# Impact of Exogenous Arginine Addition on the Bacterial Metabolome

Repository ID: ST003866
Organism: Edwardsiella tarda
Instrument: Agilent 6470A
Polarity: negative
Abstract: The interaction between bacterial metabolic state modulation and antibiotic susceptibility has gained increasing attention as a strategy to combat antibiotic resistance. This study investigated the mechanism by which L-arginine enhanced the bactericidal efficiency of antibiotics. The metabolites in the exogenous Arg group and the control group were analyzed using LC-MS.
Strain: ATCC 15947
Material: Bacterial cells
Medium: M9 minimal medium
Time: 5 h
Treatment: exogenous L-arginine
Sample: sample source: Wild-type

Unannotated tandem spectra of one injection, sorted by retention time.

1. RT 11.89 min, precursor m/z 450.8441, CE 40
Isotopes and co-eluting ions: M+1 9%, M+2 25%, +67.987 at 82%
174.955 100
304.914 83
146.960 76
253.217 66
78.958 18
118.965 12
282.252 9
152.995 8
254.220 6
196.038 4
305.918 4
160.976 4
113.978 4
53.040 4

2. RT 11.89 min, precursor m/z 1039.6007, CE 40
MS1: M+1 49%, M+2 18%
78.958 100
152.995 92
267.233 64
1007.576 43
218.185 10
96.968 8
1008.576 6
268.236 4
421.235 3
1039.593 3
171.005 2

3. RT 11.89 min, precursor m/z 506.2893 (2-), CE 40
267.233 100
152.995 80
255.233 53
253.217 49
506.288 42
78.958 35
268.236 29
174.955 26
295.264 26
218.578 22
218.606 22
227.201 19
254.221 17
438.863 13
146.960 13
757.353 12
304.916 12
604.352 9
370.891 8
745.346 8
110.974 8
308.904 7
758.346 7
410.855 6
82.849 6
178.948 5
765.735 5
584.839 5
398.299 5
168.308 5
102.043 5
356.934 4
248.073 4
221.306 4
249.476 4
87.322 4

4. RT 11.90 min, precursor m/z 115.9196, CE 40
115.920 100
99.925 36
100.925 1

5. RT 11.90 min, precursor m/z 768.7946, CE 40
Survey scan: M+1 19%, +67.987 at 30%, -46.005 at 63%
174.955 100
304.914 47
146.960 47
564.830 35
434.869 25
72.095 6
118.965 6
426.998 6
164.926 6
647.690 6

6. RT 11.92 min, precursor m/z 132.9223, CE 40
115.920 100
132.922 11
116.919 8
117.917 6
100.932 5

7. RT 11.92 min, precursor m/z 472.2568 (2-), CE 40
218.259 100
227.201 85
78.958 31
152.995 29
174.955 20
200.881 19
472.258 16
427.979 15
464.446 13
671.272 11
793.952 11
88.763 11
146.960 11
559.100 10
383.887 10
287.572 10
81.612 9
75.807 9
88.927 9
88.366 8

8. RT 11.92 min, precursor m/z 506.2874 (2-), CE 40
267.232 100
217.637 89
152.995 80
255.234 53
506.287 49
174.954 43
253.217 42
78.958 38
268.237 31
110.975 27
146.960 27
438.862 26
295.265 21
227.202 20
254.221 20
304.915 18
370.892 17
303.452 13
745.346 10
162.543 9
382.854 9
117.475 8
758.355 8
278.314 7
227.536 7
410.854 7
240.933 7
437.876 7
460.823 7
338.509 7
102.669 7

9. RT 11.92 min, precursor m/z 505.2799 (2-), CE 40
174.955 100
267.233 99
217.643 87
253.217 84
146.960 58
152.995 52
164.926 51
306.915 34
78.958 31
304.915 29
436.875 28
505.281 22
217.669 18
303.455 15
242.942 14
176.961 13
232.914 12
288.935 12
136.931 10
743.327 10
268.237 9
110.975 9
368.896 9
141.958 9
318.075 9
304.136 8
256.243 8
135.239 8
603.338 8
324.240 8
108.480 8
168.030 7
112.453 7
126.182 7
122.908 7
115.056 7

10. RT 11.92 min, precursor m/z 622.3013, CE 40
267.232 100
164.926 99
174.955 95
464.278 71
146.960 70
78.958 70
304.913 62
152.995 56
294.885 55
424.843 44
136.931 27
253.273 23
269.776 20
278.915 20
78.873 19
464.465 19

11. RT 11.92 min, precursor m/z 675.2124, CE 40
78.958 100
267.233 87
268.237 75
278.914 61
337.973 57
538.836 39
174.956 38
148.956 34
308.001 29
255.233 27
250.919 24
379.983 21
256.236 20
164.926 20
290.996 20
194.915 19
256.914 16
152.903 16
146.960 14
136.056 13
152.994 13
250.967 12
129.883 12

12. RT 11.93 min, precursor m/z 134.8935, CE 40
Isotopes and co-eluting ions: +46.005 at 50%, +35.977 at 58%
134.894 100
99.925 5
117.917 2
